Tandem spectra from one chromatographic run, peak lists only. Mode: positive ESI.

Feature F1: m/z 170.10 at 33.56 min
WEAK (≤ 10 %): m/z 55.055,83.086
MEDIUM (10–50 %): m/z 72.045
STRONG (> 50 %): m/z 89.072,170.097

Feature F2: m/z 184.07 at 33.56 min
WEAK (≤ 10 %): m/z 60.082,60.979
MEDIUM (10–50 %): m/z 86.097,125.000
STRONG (> 50 %): m/z 184.074

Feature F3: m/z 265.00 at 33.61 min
WEAK (≤ 10 %): m/z 63.071
MEDIUM (10–50 %): m/z 223.978,256.003
STRONG (> 50 %): m/z 241.988,265.004

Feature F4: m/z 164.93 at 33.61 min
WEAK (≤ 10 %): m/z 52.923,63.074,131.105,138.032
MEDIUM (10–50 %): m/z 62.983,119.020,137.029
STRONG (> 50 %): m/z 142.035,164.931

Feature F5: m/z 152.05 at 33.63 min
WEAK (≤ 10 %): m/z 61.049,134.060
MEDIUM (10–50 %): m/z 58.066,59.074
STRONG (> 50 %): m/z 152.048

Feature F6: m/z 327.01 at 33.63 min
WEAK (≤ 10 %): m/z 166.810
MEDIUM (10–50 %): m/z 251.001
STRONG (> 50 %): m/z 98.985,174.993

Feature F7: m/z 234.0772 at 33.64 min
WEAK (≤ 10 %): m/z 73.053,88.064,149.060,163.004,175.890,179.106
MEDIUM (10–50 %): m/z 112.074,128.954
STRONG (> 50 %): m/z 144.994,234.077

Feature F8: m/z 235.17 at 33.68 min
WEAK (≤ 10 %): m/z 112.074,134.842,179.108
MEDIUM (10–50 %): m/z 128.954,144.994
STRONG (> 50 %): m/z 235.170

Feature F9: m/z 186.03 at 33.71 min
WEAK (≤ 10 %): m/z 83.086,128.954,139.019,164.022,182.033
MEDIUM (10–50 %): m/z 88.022
STRONG (> 50 %): m/z 163.019,181.029

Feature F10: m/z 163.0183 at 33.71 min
WEAK (≤ 10 %): m/z 56.912,70.051,121.008,139.019
MEDIUM (10–50 %): m/z 105.034
STRONG (> 50 %): m/z 163.019

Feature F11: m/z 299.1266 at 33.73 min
MEDIUM (10–50 %): m/z 130.939,153.014,243.065
STRONG (> 50 %): m/z 187.002

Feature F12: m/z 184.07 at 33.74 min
STRONG (> 50 %): m/z 86.097,125.000

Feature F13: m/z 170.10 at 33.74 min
WEAK (≤ 10 %): m/z 83.086,93.058,96.016,165.056
MEDIUM (10–50 %): m/z 72.046
STRONG (> 50 %): m/z 89.072,170.097

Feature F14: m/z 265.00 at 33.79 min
WEAK (≤ 10 %): m/z 55.068,60.012,61.940,62.971
MEDIUM (10–50 %): m/z 223.978,256.004
STRONG (> 50 %): m/z 241.988

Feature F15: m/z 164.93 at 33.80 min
WEAK (≤ 10 %): m/z 62.983,79.107,98.890,117.918,124.025
MEDIUM (10–50 %): m/z 119.020
STRONG (> 50 %): m/z 142.035,164.930

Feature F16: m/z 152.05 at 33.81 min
WEAK (≤ 10 %): m/z 103.124
MEDIUM (10–50 %): m/z 58.066,59.074
STRONG (> 50 %): m/z 152.048

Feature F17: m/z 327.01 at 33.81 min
WEAK (≤ 10 %): m/z 141.958
MEDIUM (10–50 %): m/z 174.993,251.001
STRONG (> 50 %): m/z 98.985

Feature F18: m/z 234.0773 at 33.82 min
WEAK (≤ 10 %): m/z 57.071,66.035,149.060,205.123
MEDIUM (10–50 %): m/z 112.074,128.954
STRONG (> 50 %): m/z 144.994,234.077

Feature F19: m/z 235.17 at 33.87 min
WEAK (≤ 10 %): m/z 57.071,112.074,137.168,179.107,212.853
MEDIUM (10–50 %): m/z 128.954,144.993
STRONG (> 50 %): m/z 235.170

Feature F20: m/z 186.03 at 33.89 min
WEAK (≤ 10 %): m/z 83.087,128.954,130.939,139.019,182.033
MEDIUM (10–50 %): m/z 88.022
STRONG (> 50 %): m/z 163.019,181.029

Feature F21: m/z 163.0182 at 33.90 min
WEAK (≤ 10 %): m/z 51.078,93.047
MEDIUM (10–50 %): m/z 105.034,139.019
STRONG (> 50 %): m/z 163.019

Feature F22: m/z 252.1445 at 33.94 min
WEAK (≤ 10 %): m/z 69.035,91.074,132.102,174.992,181.993
MEDIUM (10–50 %): m/z 104.108,241.987
STRONG (> 50 %): m/z 98.985,252.145

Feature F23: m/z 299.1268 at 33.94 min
WEAK (≤ 10 %): m/z 87.012,243.041
MEDIUM (10–50 %): m/z 243.064
STRONG (> 50 %): m/z 130.939,187.002

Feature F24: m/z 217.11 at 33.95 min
WEAK (≤ 10 %): m/z 79.047,111.044,130.032
STRONG (> 50 %): m/z 155.071,173.082,217.108

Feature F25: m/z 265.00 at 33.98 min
WEAK (≤ 10 %): m/z 77.069,185.056,189.897
MEDIUM (10–50 %): m/z 223.978,256.005
STRONG (> 50 %): m/z 241.989

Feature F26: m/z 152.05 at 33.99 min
WEAK (≤ 10 %): m/z 84.073,85.923,94.109
MEDIUM (10–50 %): m/z 58.066,59.074
STRONG (> 50 %): m/z 152.048

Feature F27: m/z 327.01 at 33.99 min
WEAK (≤ 10 %): m/z 100.041,236.877
MEDIUM (10–50 %): m/z 251.000
STRONG (> 50 %): m/z 98.985,174.993

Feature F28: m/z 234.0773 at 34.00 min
WEAK (≤ 10 %): m/z 72.017,136.941,179.106,205.123
MEDIUM (10–50 %): m/z 112.074,128.954
STRONG (> 50 %): m/z 144.994,234.077

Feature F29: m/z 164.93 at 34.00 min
WEAK (≤ 10 %): m/z 62.983,85.978
MEDIUM (10–50 %): m/z 119.020,160.046
STRONG (> 50 %): m/z 142.035,164.931

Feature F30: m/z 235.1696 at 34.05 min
WEAK (≤ 10 %): m/z 144.994,179.106,190.816,193.013,212.029,212.870
MEDIUM (10–50 %): m/z 128.954
STRONG (> 50 %): m/z 235.170

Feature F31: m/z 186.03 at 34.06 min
WEAK (≤ 10 %): m/z 83.087,128.954,139.019,142.069,142.862,164.022,182.033
MEDIUM (10–50 %): m/z 88.022
STRONG (> 50 %): m/z 163.019,181.029

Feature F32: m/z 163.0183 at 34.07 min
WEAK (≤ 10 %): m/z 60.038,65.894,73.038,77.078,123.005,143.974
MEDIUM (10–50 %): m/z 105.034,139.019
STRONG (> 50 %): m/z 163.019

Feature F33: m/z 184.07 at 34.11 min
MEDIUM (10–50 %): m/z 60.082,169.021
STRONG (> 50 %): m/z 86.097,125.001

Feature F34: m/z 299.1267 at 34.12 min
WEAK (≤ 10 %): m/z 102.967,133.066,147.176,153.014,188.126
MEDIUM (10–50 %): m/z 243.064
STRONG (> 50 %): m/z 130.939,187.002

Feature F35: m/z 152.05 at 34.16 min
WEAK (≤ 10 %): m/z 53.921,83.015
MEDIUM (10–50 %): m/z 58.066,59.074
STRONG (> 50 %): m/z 152.048

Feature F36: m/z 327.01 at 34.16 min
WEAK (≤ 10 %): m/z 116.995,281.858
MEDIUM (10–50 %): m/z 174.993,251.002
STRONG (> 50 %): m/z 98.985

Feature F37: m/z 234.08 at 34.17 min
WEAK (≤ 10 %): m/z 96.872,145.846,149.060,205.124
MEDIUM (10–50 %): m/z 112.074,128.954
STRONG (> 50 %): m/z 144.993,234.077

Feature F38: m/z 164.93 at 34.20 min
WEAK (≤ 10 %): m/z 55.969,104.027,150.965,160.046
MEDIUM (10–50 %): m/z 62.983,119.020
STRONG (> 50 %): m/z 142.036,164.931

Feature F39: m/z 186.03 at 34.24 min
WEAK (≤ 10 %): m/z 83.087,130.939,139.019,142.069,145.008,182.032
MEDIUM (10–50 %): m/z 88.022
STRONG (> 50 %): m/z 163.019,181.029

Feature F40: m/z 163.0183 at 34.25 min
WEAK (≤ 10 %): m/z 78.929,139.018
MEDIUM (10–50 %): m/z 105.034
STRONG (> 50 %): m/z 163.019

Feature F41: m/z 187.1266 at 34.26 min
WEAK (≤ 10 %): m/z 57.071,130.939,164.022,182.032
MEDIUM (10–50 %): m/z 83.086,163.019,181.029
STRONG (> 50 %): m/z 88.022,187.127

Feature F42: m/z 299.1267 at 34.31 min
WEAK (≤ 10 %): m/z 54.981,57.071,87.041,103.988,110.065,153.015,169.175,257.197
MEDIUM (10–50 %): m/z 130.939,243.065
STRONG (> 50 %): m/z 187.002

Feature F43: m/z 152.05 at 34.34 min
WEAK (≤ 10 %): m/z 77.954
MEDIUM (10–50 %): m/z 58.066,59.074
STRONG (> 50 %): m/z 152.048

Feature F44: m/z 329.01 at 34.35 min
WEAK (≤ 10 %): m/z 128.065,224.993,252.998
MEDIUM (10–50 %): m/z 174.993,176.990
STRONG (> 50 %): m/z 98.985

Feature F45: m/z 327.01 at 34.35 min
WEAK (≤ 10 %): m/z 68.942,110.888,128.954,276.787
MEDIUM (10–50 %): m/z 251.001
STRONG (> 50 %): m/z 98.985,174.993

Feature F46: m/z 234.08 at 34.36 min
WEAK (≤ 10 %): m/z 84.921,149.060,199.237,205.122
MEDIUM (10–50 %): m/z 112.074,128.954,179.107
STRONG (> 50 %): m/z 144.994,234.077

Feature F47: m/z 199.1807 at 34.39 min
WEAK (≤ 10 %): m/z 72.045,157.975
MEDIUM (10–50 %): m/z 69.071,100.076,111.118,175.986
STRONG (> 50 %): m/z 74.097,199.181

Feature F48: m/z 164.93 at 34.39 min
WEAK (≤ 10 %): m/z 160.046
MEDIUM (10–50 %): m/z 62.983,119.020
STRONG (> 50 %): m/z 142.035,164.931

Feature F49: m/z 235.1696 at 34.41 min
WEAK (≤ 10 %): m/z 53.005,57.071,62.933,112.074,123.136,144.993,156.152
MEDIUM (10–50 %): m/z 128.954,179.107
STRONG (> 50 %): m/z 235.170

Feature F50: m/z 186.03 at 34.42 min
WEAK (≤ 10 %): m/z 83.087,130.939,182.033
MEDIUM (10–50 %): m/z 88.022
STRONG (> 50 %): m/z 163.019,181.029

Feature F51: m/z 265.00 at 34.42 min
WEAK (≤ 10 %): m/z 58.971,212.867,235.161,260.195
MEDIUM (10–50 %): m/z 223.977,256.004
STRONG (> 50 %): m/z 241.988

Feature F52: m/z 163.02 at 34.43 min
WEAK (≤ 10 %): m/z 81.055,112.977,139.019,148.992
MEDIUM (10–50 %): m/z 105.035
STRONG (> 50 %): m/z 163.019

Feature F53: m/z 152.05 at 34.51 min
WEAK (≤ 10 %): m/z 96.080
MEDIUM (10–50 %): m/z 58.066,59.074
STRONG (> 50 %): m/z 152.048

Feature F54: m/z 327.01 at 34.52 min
WEAK (≤ 10 %): m/z 302.150
MEDIUM (10–50 %): m/z 174.993,251.001
STRONG (> 50 %): m/z 98.985

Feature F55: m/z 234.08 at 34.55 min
WEAK (≤ 10 %): m/z 51.018,57.071,116.082,145.111,205.122
MEDIUM (10–50 %): m/z 112.074,128.954
STRONG (> 50 %): m/z 144.993,234.077

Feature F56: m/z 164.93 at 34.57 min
WEAK (≤ 10 %): m/z 62.983,160.046
MEDIUM (10–50 %): m/z 119.019
STRONG (> 50 %): m/z 142.036,164.931

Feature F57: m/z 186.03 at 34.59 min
WEAK (≤ 10 %): m/z 83.086,130.939,139.019
MEDIUM (10–50 %): m/z 88.022
STRONG (> 50 %): m/z 163.019,181.029

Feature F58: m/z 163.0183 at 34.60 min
WEAK (≤ 10 %): m/z 139.019
MEDIUM (10–50 %): m/z 105.034
STRONG (> 50 %): m/z 163.019

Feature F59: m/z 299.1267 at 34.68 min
WEAK (≤ 10 %): m/z 146.152
MEDIUM (10–50 %): m/z 153.014,243.066
STRONG (> 50 %): m/z 130.939,187.001

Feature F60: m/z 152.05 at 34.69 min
WEAK (≤ 10 %): m/z 112.926,143.179
MEDIUM (10–50 %): m/z 58.066,59.074
STRONG (> 50 %): m/z 152.048

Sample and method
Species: Burkholderia_sp
Instrument: Q Exactive
Study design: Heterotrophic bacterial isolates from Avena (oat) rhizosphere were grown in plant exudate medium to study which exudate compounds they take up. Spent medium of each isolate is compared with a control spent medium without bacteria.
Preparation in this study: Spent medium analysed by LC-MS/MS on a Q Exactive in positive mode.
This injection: method: Q Exactive, positive mode, LC-MS/MS; strain: URHA0054; material: spent medium; treatment: bacterial isolate incubation in plant exudates
Dataset: Avena isolates exudates uptake
Accession: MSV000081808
